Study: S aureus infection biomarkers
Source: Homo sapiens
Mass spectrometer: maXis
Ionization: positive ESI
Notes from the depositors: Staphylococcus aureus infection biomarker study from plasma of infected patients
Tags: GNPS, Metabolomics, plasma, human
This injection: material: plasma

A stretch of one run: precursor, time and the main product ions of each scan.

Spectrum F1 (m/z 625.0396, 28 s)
mz & height \\
331.9530 & 3 \\
393.9712 & 4 \\
413.9771 & 2 \\
415.9732 & 3 \\
455.9864 & 4 \\
475.9917 & 4 \\
477.9902 & 7 \\
540.0060 & 15 \\
541.0092 & 4 \\
558.0154 & 5 \\
622.0292 & 100 \\
623.0315 & 34 \\

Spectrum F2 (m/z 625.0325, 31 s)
mz & height \\
331.9510 & 3 \\
393.9716 & 4 \\
413.9753 & 3 \\
415.9693 & 2 \\
455.9868 & 4 \\
475.9934 & 4 \\
477.9868 & 7 \\
540.0032 & 14 \\
541.0072 & 3 \\
558.0161 & 5 \\
622.0273 & 100 \\
623.0319 & 31 \\

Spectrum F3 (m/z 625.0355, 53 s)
mz & height \\
393.9698 & 4 \\
413.9764 & 2 \\
415.9709 & 3 \\
455.9893 & 3 \\
475.9931 & 4 \\
477.9903 & 6 \\
540.0062 & 16 \\
541.0104 & 4 \\
558.0140 & 5 \\
622.0284 & 100 \\
623.0326 & 30 \\

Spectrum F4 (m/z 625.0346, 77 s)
mz & height \\
331.9536 & 2 \\
393.9695 & 4 \\
413.9774 & 3 \\
415.9706 & 2 \\
455.9873 & 4 \\
475.9945 & 4 \\
477.9872 & 7 \\
540.0059 & 16 \\
541.0066 & 4 \\
558.0133 & 4 \\
622.0286 & 100 \\
623.0317 & 31 \\

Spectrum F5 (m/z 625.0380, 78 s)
mz & height \\
289.9409 & 2 \\
331.9537 & 3 \\
393.9684 & 4 \\
413.9766 & 3 \\
415.9706 & 3 \\
455.9874 & 4 \\
475.9939 & 4 \\
477.9891 & 7 \\
540.0062 & 15 \\
541.0082 & 4 \\
558.0156 & 5 \\
622.0286 & 100 \\
623.0315 & 30 \\

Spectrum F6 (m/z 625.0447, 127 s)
mz & height \\
331.9560 & 3 \\
393.9693 & 5 \\
413.9771 & 3 \\
415.9705 & 3 \\
455.9884 & 4 \\
475.9916 & 4 \\
477.9895 & 8 \\
540.0068 & 17 \\
541.0068 & 4 \\
558.0162 & 5 \\
622.0283 & 100 \\
623.0312 & 37 \\

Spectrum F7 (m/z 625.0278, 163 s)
mz & height \\
331.9557 & 3 \\
393.9684 & 4 \\
413.9777 & 3 \\
415.9722 & 2 \\
455.9876 & 3 \\
475.9908 & 4 \\
477.9895 & 7 \\
540.0059 & 16 \\
541.0076 & 4 \\
558.0186 & 5 \\
622.0280 & 100 \\
623.0322 & 31 \\

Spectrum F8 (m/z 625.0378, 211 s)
mz & height \\
393.9702 & 4 \\
413.9767 & 3 \\
415.9703 & 3 \\
455.9848 & 3 \\
475.9922 & 4 \\
477.9886 & 5 \\
540.0055 & 14 \\
541.0088 & 4 \\
558.0156 & 6 \\
622.0294 & 100 \\
623.0328 & 32 \\

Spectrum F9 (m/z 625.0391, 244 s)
mz & height \\
331.9522 & 3 \\
393.9713 & 5 \\
413.9760 & 3 \\
415.9727 & 3 \\
455.9883 & 4 \\
475.9940 & 4 \\
477.9889 & 8 \\
540.0063 & 16 \\
541.0085 & 4 \\
558.0182 & 5 \\
622.0287 & 100 \\
623.0314 & 30 \\

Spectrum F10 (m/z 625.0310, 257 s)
mz & height \\
331.9538 & 3 \\
351.9627 & 2 \\
393.9703 & 4 \\
413.9773 & 3 \\
415.9755 & 3 \\
455.9900 & 3 \\
475.9923 & 3 \\
477.9912 & 7 \\
540.0061 & 17 \\
541.0048 & 4 \\
558.0159 & 6 \\
622.0295 & 100 \\
623.0317 & 32 \\

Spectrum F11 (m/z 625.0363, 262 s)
mz & height \\
331.9564 & 3 \\
351.9623 & 2 \\
393.9715 & 5 \\
413.9773 & 3 \\
415.9738 & 3 \\
455.9874 & 4 \\
475.9983 & 6 \\
477.9922 & 7 \\
478.9959 & 2 \\
540.0097 & 18 \\
541.0124 & 4 \\
558.0193 & 6 \\
559.0261 & 2 \\
622.0280 & 100 \\
623.0313 & 32 \\

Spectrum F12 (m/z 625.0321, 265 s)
mz & height \\
331.9509 & 2 \\
393.9732 & 4 \\
413.9769 & 3 \\
415.9724 & 2 \\
455.9837 & 4 \\
475.9922 & 5 \\
477.9892 & 7 \\
540.0056 & 15 \\
541.0089 & 4 \\
558.0167 & 6 \\
622.0287 & 100 \\
623.0338 & 32 \\

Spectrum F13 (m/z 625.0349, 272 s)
mz & height \\
331.9547 & 2 \\
393.9710 & 4 \\
413.9771 & 2 \\
415.9712 & 2 \\
455.9856 & 4 \\
475.9951 & 3 \\
477.9878 & 7 \\
540.0070 & 16 \\
541.0087 & 4 \\
558.0170 & 5 \\
622.0298 & 100 \\
623.0309 & 31 \\

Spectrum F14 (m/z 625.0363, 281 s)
mz & height \\
331.9531 & 3 \\
351.9596 & 2 \\
393.9700 & 5 \\
413.9778 & 3 \\
415.9733 & 2 \\
455.9868 & 3 \\
475.9910 & 4 \\
477.9912 & 6 \\
540.0068 & 17 \\
541.0109 & 4 \\
558.0179 & 5 \\
622.0286 & 100 \\
623.0321 & 31 \\

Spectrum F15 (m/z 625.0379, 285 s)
mz & height \\
331.9535 & 2 \\
393.9691 & 5 \\
413.9745 & 3 \\
415.9715 & 3 \\
455.9888 & 3 \\
475.9915 & 5 \\
477.9893 & 8 \\
540.0065 & 16 \\
541.0064 & 5 \\
558.0148 & 6 \\
622.0297 & 100 \\
623.0320 & 36 \\

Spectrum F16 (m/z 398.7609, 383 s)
mz & height \\
124.9986 & 9 \\
133.9715 & 11 \\
135.0016 & 4 \\
163.0133 & 19 \\
181.0212 & 6 \\
184.0703 & 24 \\
201.0535 & 4 \\
216.9748 & 12 \\
226.9354 & 6 \\
313.2014 & 8 \\
319.1902 & 19 \\
331.2170 & 12 \\
335.1506 & 6 \\
337.2042 & 100 \\
338.2041 & 20 \\
339.2189 & 29 \\
340.2250 & 7 \\
341.1938 & 9 \\
355.2107 & 9 \\
357.2344 & 14 \\
379.3096 & 5 \\
395.9841 & 4 \\

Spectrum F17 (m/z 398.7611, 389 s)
mz & height \\
86.0966 & 8 \\
98.9855 & 6 \\
125.0007 & 30 \\
163.0149 & 20 \\
184.0709 & 22 \\
198.9671 & 5 \\
216.9817 & 4 \\
224.1109 & 5 \\
262.2479 & 6 \\
281.1462 & 5 \\
283.2558 & 6 \\
285.9573 & 4 \\
295.1917 & 6 \\
296.2972 & 8 \\
313.2022 & 10 \\
319.1602 & 6 \\
319.1949 & 17 \\
320.1991 & 7 \\
331.2101 & 15 \\
332.2196 & 4 \\
337.2009 & 100 \\
338.2021 & 16 \\
339.2191 & 43 \\
340.2211 & 9 \\
355.2100 & 11 \\
357.2286 & 6 \\
360.2231 & 7 \\
379.3078 & 5 \\

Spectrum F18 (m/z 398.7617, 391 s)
mz & height \\
86.0936 & 13 \\
98.9865 & 8 \\
124.9979 & 8 \\
136.9901 & 6 \\
163.0148 & 25 \\
184.0713 & 25 \\
190.9558 & 6 \\
201.0391 & 4 \\
216.9783 & 13 \\
224.1051 & 5 \\
234.9890 & 4 \\
262.2523 & 5 \\
264.2618 & 4 \\
313.2021 & 15 \\
319.1909 & 25 \\
320.1620 & 4 \\
320.1947 & 10 \\
321.2055 & 5 \\
331.2141 & 22 \\
337.2047 & 100 \\
338.2094 & 21 \\
339.2162 & 24 \\
340.2246 & 9 \\
355.2147 & 10 \\
357.2235 & 8 \\
379.3139 & 4 \\

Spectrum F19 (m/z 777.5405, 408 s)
mz & height \\
125.0001 & 7 \\
131.0653 & 6 \\
146.9794 & 74 \\
184.0739 & 100 \\
185.0748 & 8 \\
263.2310 & 9 \\
342.8302 & 6 \\
478.3279 & 37 \\
480.3491 & 7 \\
502.3281 & 28 \\
503.3449 & 6 \\
575.5020 & 51 \\
597.4864 & 75 \\
598.4910 & 19 \\
599.4854 & 7 \\
720.4553 & 6 \\
721.3925 & 7 \\
721.4769 & 46 \\
722.4916 & 16 \\

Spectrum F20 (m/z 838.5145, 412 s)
mz & height \\
110.0690 & 5 \\
146.9795 & 29 \\
163.0104 & 5 \\
164.9918 & 10 \\
175.0183 & 5 \\
184.0728 & 100 \\
185.0777 & 13 \\
478.3251 & 9 \\
479.3251 & 7 \\
502.3361 & 6 \\
575.4995 & 5 \\
576.5043 & 5 \\
577.5142 & 7 \\
579.5284 & 5 \\
597.4318 & 5 \\
597.4801 & 21 \\
598.5341 & 6 \\
599.4943 & 5 \\
721.4803 & 29 \\
722.4984 & 5 \\
724.4833 & 5 \\
780.5638 & 24 \\
781.5563 & 10 \\
782.5543 & 11 \\
782.5988 & 5 \\
831.0491 & 5 \\
836.5051 & 6 \\
836.5916 & 5 \\

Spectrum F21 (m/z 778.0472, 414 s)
mz & height \\
86.0971 & 7 \\
97.0769 & 5 \\
125.0017 & 6 \\
146.9806 & 100 \\
147.9835 & 6 \\
184.0700 & 63 \\
185.0788 & 9 \\
337.2176 & 5 \\
465.2341 & 6 \\
478.3245 & 25 \\
502.2623 & 7 \\
502.3286 & 17 \\
503.3339 & 16 \\
504.3591 & 6 \\
575.4457 & 6 \\
575.5012 & 42 \\
576.5116 & 8 \\
577.5281 & 4 \\
597.3237 & 5 \\
597.4863 & 81 \\
598.4924 & 17 \\
598.5519 & 4 \\
650.3737 & 6 \\
664.2452 & 4 \\
721.4723 & 45 \\
722.4758 & 8 \\

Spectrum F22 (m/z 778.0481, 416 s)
mz & height \\
85.1003 & 4 \\
86.0965 & 6 \\
95.0823 & 4 \\
146.9808 & 100 \\
184.0718 & 74 \\
185.0754 & 10 \\
186.0801 & 4 \\
239.2294 & 5 \\
265.2502 & 5 \\
419.2580 & 4 \\
478.3335 & 23 \\
479.2995 & 5 \\
479.3301 & 5 \\
502.2780 & 4 \\
502.3271 & 22 \\
503.3641 & 5 \\
504.3443 & 18 \\
575.5045 & 34 \\
576.5093 & 14 \\
577.5254 & 5 \\
578.5316 & 5 \\
597.3400 & 6 \\
597.4126 & 6 \\
597.4844 & 77 \\
598.4857 & 16 \\
721.4801 & 63 \\
722.4816 & 12 \\
723.4920 & 4 \\

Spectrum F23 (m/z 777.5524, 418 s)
mz & height \\
99.0805 & 6 \\
111.1188 & 5 \\
124.9985 & 7 \\
146.9800 & 79 \\
147.9857 & 7 \\
164.9884 & 10 \\
184.0744 & 100 \\
185.0776 & 23 \\
239.2357 & 6 \\
263.2387 & 7 \\
337.2056 & 6 \\
419.2605 & 7 \\
465.2319 & 8 \\
478.3275 & 33 \\
502.3313 & 22 \\
504.3453 & 7 \\
575.4217 & 5 \\
575.5052 & 38 \\
576.4866 & 8 \\
576.5236 & 9 \\
597.4855 & 91 \\
598.4893 & 14 \\
599.5168 & 7 \\
721.4767 & 42 \\
722.4852 & 9 \\

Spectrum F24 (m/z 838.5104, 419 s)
mz & height \\
146.9797 & 17 \\
184.0195 & 4 \\
184.0724 & 100 \\
185.0779 & 15 \\
300.0164 & 3 \\
465.2281 & 3 \\
478.3232 & 8 \\
479.3301 & 7 \\
502.3354 & 6 \\
504.3491 & 5 \\
506.3548 & 4 \\
555.0023 & 3 \\
575.4958 & 5 \\
577.5292 & 3 \\
579.2592 & 3 \\
580.2642 & 4 \\
597.4787 & 8 \\
721.4771 & 13 \\
722.4936 & 6 \\
723.4919 & 7 \\
780.5475 & 23 \\
781.5543 & 15 \\
782.5658 & 14 \\
783.5526 & 6 \\
836.6484 & 4 \\

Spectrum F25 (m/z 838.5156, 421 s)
mz & height \\
86.0962 & 5 \\
109.0817 & 3 \\
146.9797 & 21 \\
148.9952 & 3 \\
184.0720 & 100 \\
185.0785 & 9 \\
337.1996 & 3 \\
478.3249 & 8 \\
502.3273 & 7 \\
504.3382 & 4 \\
506.3331 & 4 \\
526.3183 & 3 \\
575.4852 & 5 \\
597.4865 & 14 \\
599.4991 & 4 \\
721.4148 & 3 \\
721.4764 & 14 \\
722.4699 & 3 \\
723.4882 & 6 \\
776.5989 & 3 \\
780.4879 & 3 \\
780.5529 & 14 \\
781.4716 & 3 \\
781.5477 & 4 \\
782.5614 & 5 \\
783.5716 & 4 \\
835.6668 & 5 \\

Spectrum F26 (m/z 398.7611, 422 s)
mz & height \\
86.0989 & 9 \\
115.9634 & 4 \\
124.9989 & 18 \\
136.9988 & 3 \\
163.0154 & 20 \\
184.0423 & 5 \\
184.0731 & 29 \\
189.0362 & 3 \\
216.9863 & 6 \\
224.1062 & 5 \\
262.2502 & 4 \\
264.2712 & 4 \\
295.1890 & 3 \\
309.2848 & 4 \\
313.2013 & 11 \\
319.1935 & 29 \\
320.1987 & 4 \\
321.2000 & 4 \\
331.2152 & 19 \\
332.2159 & 7 \\
337.1322 & 5 \\
337.2041 & 100 \\
338.2043 & 17 \\
339.2190 & 35 \\
340.2191 & 7 \\
355.2141 & 14 \\
356.2256 & 5 \\
357.2401 & 7 \\

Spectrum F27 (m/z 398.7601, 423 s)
mz & height \\
104.1068 & 9 \\
124.9994 & 12 \\
125.9872 & 3 \\
144.9958 & 3 \\
146.9922 & 3 \\
163.0124 & 31 \\
181.0265 & 6 \\
184.0722 & 26 \\
216.9771 & 17 \\
261.0740 & 3 \\
264.2667 & 8 \\
265.2570 & 4 \\
295.1889 & 6 \\
313.2050 & 16 \\
319.1971 & 25 \\
320.2015 & 5 \\
321.1922 & 4 \\
331.2140 & 19 \\
332.2128 & 12 \\
337.2015 & 100 \\
338.2036 & 24 \\
339.2185 & 26 \\
340.2208 & 9 \\
355.2179 & 5 \\
357.2272 & 11 \\
360.2159 & 10 \\

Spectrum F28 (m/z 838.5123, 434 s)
mz & height \\
86.0988 & 2 \\
146.9794 & 17 \\
184.0716 & 100 \\
185.0758 & 12 \\
262.0540 & 3 \\
478.3232 & 3 \\
479.3340 & 4 \\
480.3155 & 3 \\
502.3323 & 5 \\
560.2493 & 2 \\
575.4915 & 4 \\
577.5140 & 3 \\
597.4820 & 8 \\
598.4858 & 7 \\
599.5164 & 3 \\
649.5358 & 2 \\
652.5790 & 3 \\
721.4779 & 12 \\
722.4722 & 4 \\
723.4988 & 4 \\
774.5034 & 2 \\
775.5286 & 3 \\
776.5986 & 3 \\
780.5479 & 17 \\
781.5613 & 9 \\
782.5621 & 7 \\
783.5661 & 4 \\
836.6179 & 4 \\

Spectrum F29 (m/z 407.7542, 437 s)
mz & height \\
125.0002 & 27 \\
133.0999 & 7 \\
140.9838 & 6 \\
151.0120 & 8 \\
162.9858 & 8 \\
163.0126 & 25 \\
165.0198 & 8 \\
169.0149 & 8 \\
170.9962 & 7 \\
171.0304 & 10 \\
174.9911 & 12 \\
184.0735 & 100 \\
185.0071 & 6 \\
185.0752 & 9 \\
189.0012 & 16 \\
191.0164 & 6 \\
201.0076 & 10 \\
203.0225 & 9 \\
235.0437 & 6 \\
256.0752 & 6 \\
257.9967 & 6 \\
262.2556 & 8 \\
264.2664 & 37 \\
335.1692 & 17 \\
336.1730 & 9 \\
337.1993 & 6 \\
351.1288 & 8 \\
355.2004 & 7 \\

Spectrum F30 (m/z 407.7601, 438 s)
mz & height \\
86.0955 & 11 \\
124.9980 & 16 \\
131.0025 & 5 \\
163.0121 & 34 \\
169.0133 & 4 \\
174.9915 & 6 \\
181.0227 & 9 \\
184.0715 & 100 \\
186.9847 & 10 \\
189.0070 & 11 \\
197.9868 & 6 \\
203.0187 & 6 \\
209.0177 & 6 \\
216.9740 & 5 \\
226.0166 & 5 \\
229.0373 & 7 \\
233.0921 & 5 \\
241.0543 & 5 \\
262.2493 & 14 \\
264.2641 & 25 \\
274.0037 & 6 \\
295.1853 & 5 \\
312.0197 & 8 \\
333.1392 & 5 \\
334.1702 & 9 \\
335.1648 & 13 \\
337.1619 & 6 \\
353.1403 & 5 \\

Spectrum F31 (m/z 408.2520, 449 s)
mz & height \\
86.0954 & 9 \\
124.9989 & 34 \\
128.9818 & 6 \\
143.0039 & 7 \\
154.9985 & 7 \\
157.0105 & 10 \\
159.0103 & 7 \\
163.0150 & 41 \\
167.0357 & 7 \\
170.9938 & 7 \\
181.0264 & 7 \\
183.0288 & 12 \\
184.0729 & 100 \\
185.0744 & 10 \\
186.0798 & 8 \\
187.0020 & 9 \\
189.0042 & 22 \\
191.0036 & 10 \\
191.0331 & 9 \\
203.0187 & 8 \\
224.0046 & 8 \\
253.0665 & 8 \\
262.2547 & 21 \\
263.2573 & 7 \\
264.2701 & 43 \\
265.2708 & 8 \\
334.1728 & 8 \\
337.1663 & 7 \\

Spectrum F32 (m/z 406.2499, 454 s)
mz & height \\
86.0995 & 4 \\
124.9994 & 12 \\
161.0088 & 3 \\
163.0168 & 15 \\
174.9869 & 6 \\
181.0248 & 8 \\
183.0011 & 4 \\
183.0276 & 3 \\
184.0712 & 100 \\
185.0092 & 6 \\
185.0777 & 4 \\
187.0114 & 3 \\
189.0069 & 6 \\
191.0025 & 4 \\
199.0109 & 5 \\
201.0087 & 3 \\
215.0242 & 4 \\
217.0325 & 4 \\
262.2549 & 5 \\
263.2603 & 3 \\
264.2671 & 24 \\
265.2710 & 5 \\
283.1012 & 3 \\
334.1621 & 8 \\
335.1629 & 10 \\
352.1776 & 4 \\
354.1912 & 9 \\
355.1965 & 4 \\

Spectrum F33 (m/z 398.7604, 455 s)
mz & height \\
86.0951 & 7 \\
95.0871 & 5 \\
125.0005 & 17 \\
148.9588 & 6 \\
162.9931 & 6 \\
163.0141 & 22 \\
164.0211 & 5 \\
184.0729 & 61 \\
185.0732 & 7 \\
190.9669 & 6 \\
198.9696 & 5 \\
216.9772 & 9 \\
258.0387 & 5 \\
262.2490 & 17 \\
264.2686 & 8 \\
313.1989 & 10 \\
314.2046 & 5 \\
319.1922 & 34 \\
320.2058 & 7 \\
321.2061 & 5 \\
322.2165 & 10 \\
331.2123 & 18 \\
337.2050 & 100 \\
338.2101 & 15 \\
339.2167 & 47 \\
341.2188 & 6 \\
355.2147 & 14 \\
360.2241 & 5 \\

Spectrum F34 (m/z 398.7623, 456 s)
mz & height \\
95.0710 & 4 \\
115.9658 & 6 \\
125.0000 & 8 \\
163.0136 & 29 \\
165.0051 & 4 \\
166.0684 & 4 \\
181.0325 & 9 \\
184.0737 & 42 \\
193.0812 & 4 \\
216.9779 & 13 \\
262.2530 & 7 \\
262.8889 & 5 \\
264.2693 & 12 \\
313.2108 & 11 \\
314.2093 & 6 \\
319.1893 & 21 \\
320.1989 & 4 \\
321.2072 & 9 \\
331.2138 & 28 \\
332.2186 & 5 \\
337.2024 & 100 \\
338.2066 & 12 \\
339.2220 & 43 \\
340.2260 & 14 \\
341.1922 & 4 \\
355.2145 & 7 \\
357.2320 & 12 \\
360.2197 & 5 \\

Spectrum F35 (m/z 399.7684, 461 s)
mz & height \\
115.9669 & 9 \\
124.9970 & 9 \\
133.9649 & 4 \\
162.9487 & 12 \\
163.0132 & 19 \\
181.0285 & 4 \\
184.0720 & 50 \\
216.9767 & 15 \\
262.2492 & 10 \\
263.2531 & 4 \\
264.2668 & 7 \\
295.1967 & 6 \\
313.2125 & 4 \\
314.2038 & 4 \\
319.1946 & 17 \\
321.1477 & 4 \\
321.2045 & 9 \\
322.2162 & 5 \\
331.2197 & 20 \\
337.2018 & 100 \\
338.2043 & 18 \\
339.2178 & 39 \\
340.2224 & 12 \\
355.2159 & 13 \\
357.2324 & 16 \\
375.9668 & 4 \\
393.9689 & 4 \\

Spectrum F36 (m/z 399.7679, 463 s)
mz & height \\
86.0961 & 14 \\
124.9988 & 30 \\
154.9895 & 7 \\
163.0151 & 29 \\
181.0277 & 17 \\
184.0726 & 91 \\
185.0789 & 9 \\
216.9770 & 15 \\
262.2007 & 7 \\
262.2535 & 24 \\
263.2494 & 7 \\
264.2686 & 13 \\
265.2649 & 7 \\
295.1920 & 10 \\
313.2061 & 26 \\
319.1938 & 24 \\
321.2134 & 21 \\
331.2147 & 30 \\
332.2029 & 9 \\
333.2211 & 8 \\
337.2041 & 100 \\
338.2069 & 22 \\
339.2169 & 66 \\
340.2246 & 12 \\
349.2391 & 7 \\
355.2173 & 15 \\
357.2396 & 9 \\
393.3964 & 9 \\

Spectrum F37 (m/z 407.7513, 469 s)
mz & height \\
86.0977 & 5 \\
109.1007 & 5 \\
125.0011 & 15 \\
131.0017 & 4 \\
140.9847 & 5 \\
142.9987 & 4 \\
156.9856 & 4 \\
161.0080 & 6 \\
163.0138 & 26 \\
169.0146 & 5 \\
174.9881 & 7 \\
177.0198 & 4 \\
184.0715 & 100 \\
185.0099 & 7 \\
185.0764 & 8 \\
189.0043 & 19 \\
191.0376 & 4 \\
211.0255 & 5 \\
212.0261 & 5 \\
258.0033 & 5 \\
262.2529 & 8 \\
264.2676 & 32 \\
265.0741 & 4 \\
265.2669 & 8 \\
334.1670 & 6 \\
335.1673 & 14 \\
337.1989 & 5 \\
354.1858 & 6 \\

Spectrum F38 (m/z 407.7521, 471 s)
mz & height \\
86.0959 & 9 \\
124.9989 & 20 \\
131.0003 & 4 \\
140.9828 & 4 \\
149.0110 & 3 \\
159.0116 & 4 \\
161.0016 & 3 \\
163.0129 & 14 \\
170.9972 & 5 \\
172.9888 & 3 \\
176.9897 & 4 \\
181.0260 & 6 \\
184.0307 & 3 \\
184.0721 & 100 \\
185.0073 & 9 \\
185.0736 & 6 \\
188.9799 & 3 \\
189.0078 & 11 \\
191.0013 & 4 \\
201.0044 & 4 \\
203.0211 & 5 \\
225.0435 & 4 \\
258.0021 & 6 \\
264.2679 & 34 \\
265.2711 & 4 \\
333.1477 & 4 \\
334.1692 & 3 \\
335.1647 & 5 \\

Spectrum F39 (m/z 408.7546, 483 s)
mz & height \\
86.0977 & 6 \\
124.9991 & 11 \\
140.9858 & 5 \\
145.0119 & 4 \\
153.0205 & 4 \\
157.0212 & 5 \\
163.0123 & 20 \\
164.0244 & 4 \\
172.9992 & 4 \\
174.9904 & 5 \\
176.9829 & 6 \\
181.0208 & 4 \\
183.0276 & 3 \\
184.0728 & 100 \\
185.0055 & 4 \\
185.0719 & 5 \\
189.0033 & 13 \\
191.0019 & 3 \\
203.0180 & 11 \\
205.0229 & 3 \\
239.0604 & 4 \\
264.2671 & 46 \\
265.2686 & 4 \\
283.2587 & 4 \\
333.1512 & 6 \\
334.1616 & 4 \\
335.1522 & 4 \\
354.1917 & 3 \\

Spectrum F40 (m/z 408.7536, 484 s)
mz & height \\
86.0934 & 6 \\
98.9814 & 5 \\
102.0896 & 4 \\
124.9969 & 13 \\
130.9948 & 3 \\
163.0147 & 15 \\
166.9919 & 5 \\
170.9876 & 6 \\
171.0229 & 4 \\
174.9889 & 11 \\
176.9871 & 3 \\
181.0269 & 4 \\
181.0522 & 4 \\
184.0712 & 100 \\
185.0119 & 8 \\
185.0783 & 6 \\
189.0050 & 15 \\
190.0088 & 4 \\
201.0181 & 4 \\
203.0171 & 9 \\
213.0187 & 3 \\
229.0391 & 3 \\
237.0362 & 5 \\
262.2524 & 3 \\
264.2672 & 37 \\
265.2765 & 8 \\
334.1698 & 7 \\
354.1984 & 5 \\

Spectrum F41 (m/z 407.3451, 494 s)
mz & height \\
86.0912 & 3 \\
125.0008 & 11 \\
132.9987 & 2 \\
134.9937 & 2 \\
140.9821 & 3 \\
142.9980 & 4 \\
153.0197 & 2 \\
162.9904 & 2 \\
163.0117 & 8 \\
166.9944 & 3 \\
169.0236 & 4 \\
171.0308 & 3 \\
174.9883 & 4 \\
184.0720 & 100 \\
185.0112 & 3 \\
185.0810 & 4 \\
189.0061 & 6 \\
190.9986 & 2 \\
199.0166 & 2 \\
203.0163 & 3 \\
256.0268 & 3 \\
262.2496 & 5 \\
264.2672 & 30 \\
265.2702 & 5 \\
334.1760 & 4 \\
336.1813 & 2 \\
352.1798 & 3 \\
354.2002 & 2 \\

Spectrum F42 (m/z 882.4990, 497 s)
mz & height \\
91.0576 & 4 \\
146.9839 & 4 \\
184.0713 & 63 \\
185.0761 & 7 \\
267.9980 & 7 \\
283.9981 & 12 \\
289.9830 & 4 \\
295.9879 & 5 \\
303.9886 & 7 \\
305.9185 & 4 \\
305.9795 & 100 \\
306.9831 & 11 \\
307.9871 & 5 \\
322.0056 & 8 \\
336.0304 & 4 \\
506.3615 & 4 \\
577.5195 & 4 \\
603.5375 & 5 \\
880.4892 & 5 \\

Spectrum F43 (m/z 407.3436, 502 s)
mz & height \\
86.0964 & 5 \\
96.0797 & 4 \\
109.0991 & 3 \\
125.0002 & 17 \\
131.0000 & 5 \\
140.9823 & 4 \\
149.0086 & 3 \\
154.9971 & 3 \\
155.0147 & 3 \\
163.0132 & 8 \\
166.9965 & 3 \\
167.0364 & 4 \\
170.9938 & 5 \\
174.9925 & 7 \\
184.0718 & 100 \\
185.0150 & 3 \\
185.0761 & 12 \\
189.0057 & 7 \\
191.0094 & 6 \\
201.0097 & 3 \\
203.0186 & 6 \\
207.0652 & 3 \\
262.2533 & 4 \\
264.2659 & 38 \\
265.2695 & 5 \\
334.1651 & 3 \\
353.1749 & 3 \\
354.1934 & 4 \\

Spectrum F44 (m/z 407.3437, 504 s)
mz & height \\
86.0969 & 5 \\
102.0885 & 2 \\
124.9987 & 16 \\
128.9723 & 3 \\
145.0137 & 2 \\
157.0138 & 3 \\
163.0131 & 11 \\
169.0261 & 5 \\
170.9953 & 6 \\
174.9848 & 5 \\
181.0495 & 2 \\
184.0345 & 3 \\
184.0719 & 100 \\
185.0740 & 6 \\
187.0078 & 3 \\
189.0001 & 4 \\
190.9967 & 5 \\
195.0647 & 3 \\
199.0257 & 2 \\
203.0202 & 2 \\
239.0617 & 2 \\
262.2483 & 8 \\
264.2654 & 29 \\
265.2725 & 9 \\
335.1476 & 2 \\
336.1502 & 2 \\
336.1823 & 3 \\
355.1851 & 3 \\

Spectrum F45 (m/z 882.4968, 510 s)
mz & height \\
104.1086 & 6 \\
184.0722 & 70 \\
185.0740 & 6 \\
246.9079 & 6 \\
266.9933 & 4 \\
268.0026 & 9 \\
269.0087 & 7 \\
283.0082 & 6 \\
283.9986 & 13 \\
284.9991 & 6 \\
293.9799 & 6 \\
305.9789 & 100 \\
306.9812 & 24 \\
307.9786 & 5 \\
324.0187 & 4 \\
502.3272 & 7 \\
503.3328 & 5 \\
504.3358 & 5 \\
505.3577 & 4 \\
578.5284 & 5 \\
579.5281 & 5 \\
880.4875 & 6 \\
882.5009 & 16 \\

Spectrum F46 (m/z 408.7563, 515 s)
mz & height \\
86.0963 & 5 \\
107.0842 & 3 \\
121.0989 & 2 \\
124.9985 & 14 \\
140.9800 & 3 \\
157.0129 & 3 \\
163.0146 & 13 \\
166.0606 & 4 \\
170.9904 & 2 \\
179.0347 & 2 \\
181.0262 & 4 \\
184.0718 & 100 \\
185.0091 & 4 \\
185.0780 & 9 \\
187.0057 & 3 \\
189.0089 & 6 \\
190.9961 & 3 \\
201.0061 & 2 \\
203.0239 & 5 \\
225.1011 & 2 \\
262.2590 & 5 \\
264.2114 & 2 \\
264.2679 & 46 \\
265.2700 & 12 \\
336.1882 & 2 \\
354.2013 & 3 \\

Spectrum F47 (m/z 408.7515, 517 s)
mz & height \\
81.0715 & 2 \\
86.0932 & 5 \\
98.9790 & 3 \\
104.1079 & 3 \\
124.9956 & 11 \\
143.0002 & 3 \\
157.0132 & 4 \\
158.9576 & 3 \\
163.0136 & 9 \\
172.0010 & 3 \\
172.9879 & 5 \\
174.9857 & 6 \\
175.0249 & 3 \\
177.0082 & 2 \\
184.0725 & 100 \\
185.0150 & 4 \\
185.0757 & 6 \\
190.9964 & 5 \\
193.0354 & 3 \\
199.0257 & 3 \\
203.0182 & 4 \\
262.2482 & 4 \\
264.2667 & 31 \\
265.2739 & 4 \\
314.0364 & 3 \\
335.1681 & 2 \\
336.1872 & 2 \\
337.1824 & 4 \\

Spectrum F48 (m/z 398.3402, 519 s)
mz & height \\
86.0983 & 6 \\
95.0841 & 9 \\
135.9710 & 5 \\
163.0163 & 5 \\
184.0730 & 100 \\
185.0743 & 8 \\
262.2508 & 18 \\
264.2614 & 17 \\

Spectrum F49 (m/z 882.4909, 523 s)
mz & height \\
184.0719 & 55 \\
186.0762 & 3 \\
203.1823 & 4 \\
206.0548 & 4 \\
239.2455 & 3 \\
246.9026 & 4 \\
268.0023 & 7 \\
282.0022 & 4 \\
283.0233 & 6 \\
283.9999 & 6 \\
303.9865 & 14 \\
305.9802 & 100 \\
306.9810 & 10 \\
324.0302 & 4 \\
502.3382 & 3 \\
504.3432 & 3 \\
603.5274 & 5 \\
880.4780 & 7 \\
882.4835 & 13 \\

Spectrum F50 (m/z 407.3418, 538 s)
mz & height \\
82.0661 & 3 \\
86.0970 & 6 \\
125.0002 & 7 \\
143.0040 & 2 \\
184.0721 & 100 \\
185.0807 & 3 \\
186.0741 & 2 \\
190.9931 & 2 \\
262.2521 & 10 \\
264.2669 & 33 \\
265.2733 & 14 \\

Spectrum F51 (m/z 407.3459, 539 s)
mz & height \\
86.0957 & 7 \\
98.9802 & 3 \\
124.9975 & 15 \\
163.0158 & 2 \\
184.0713 & 100 \\
185.0120 & 2 \\
185.0725 & 6 \\
189.0035 & 2 \\
262.2495 & 15 \\
263.2470 & 2 \\
264.2678 & 36 \\
265.2699 & 9 \\
